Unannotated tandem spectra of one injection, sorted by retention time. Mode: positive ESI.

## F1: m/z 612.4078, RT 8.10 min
175.135: 100
117.094: 64
583.394: 64
505.301: 62
583.894: 55
279.233: 55
447.261: 45
609.340: 45
313.197: 42
331.175: 36
389.248: 33
117.057: 28
389.212: 27
157.125: 25

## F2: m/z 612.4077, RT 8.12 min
117.094: 100
583.392: 98
447.255: 89
175.135: 89
583.900: 78
389.216: 52
233.176: 50
117.059: 42
505.305: 42
279.237: 42
313.199: 38
389.256: 31
157.125: 28
331.176: 25

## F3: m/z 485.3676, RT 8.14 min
321.277: 100
483.378: 50
322.283: 25
482.366: 22
483.267: 5
187.072: 5
482.262: 4
186.067: 4

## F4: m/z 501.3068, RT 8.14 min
499.340: 100

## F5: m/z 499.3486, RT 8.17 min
497.360: 100
496.343: 23
481.329: 21
497.233: 13
482.329: 12

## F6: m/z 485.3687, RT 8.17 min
483.380: 100
321.277: 15
482.370: 12
482.264: 7
399.325: 5

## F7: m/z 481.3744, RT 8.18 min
479.312: 100
321.276: 23
479.248: 17
399.327: 15
165.091: 10
331.265: 7
156.968: 6
135.125: 6
478.307: 5
479.202: 5
187.076: 5
341.305: 5

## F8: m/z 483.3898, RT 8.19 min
481.364: 100
481.255: 26
321.278: 11
399.326: 5

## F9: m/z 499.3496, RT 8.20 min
497.360: 100
497.273: 32

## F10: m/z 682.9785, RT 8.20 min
117.094: 100
175.135: 85
389.251: 45
115.078: 43
233.178: 42
99.084: 34
186.127: 34
593.346: 34
679.455: 33
419.227: 33
651.389: 31
103.043: 29
477.265: 29
157.124: 26

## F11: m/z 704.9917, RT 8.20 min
117.094: 100
175.135: 76
233.176: 54
103.043: 46
389.249: 38
405.210: 37
521.291: 32
87.050: 31
463.250: 28
579.344: 27
163.100: 26
157.127: 26
701.459: 25
447.291: 25

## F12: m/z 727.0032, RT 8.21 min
723.481: 100
117.094: 75
175.136: 66
233.175: 50
723.984: 49
108.090: 28
158.077: 26
115.077: 25
681.398: 23
724.489: 23
157.126: 22
186.125: 19
449.233: 19
87.047: 18

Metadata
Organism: Mus musculus
Instrument: impact
Study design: Fecal metabolomics of mice infected with Trypanosoma cruzi (Chagas disease model) compared with uninfected mice. Feces were collected repeatedly from before infection up to 90 days post-infection.
Sample: method: LC-MS C18 positive ESI, maXis Impact; infection phase: post; latitude and longitude as deposited: 32.84 N, 117.26 W; extract: 50% methanol; treatment: Trypanosoma cruzi infection (CL+Luc); material: feces; health: Chagas disease (infected); time: day 64 post-infection
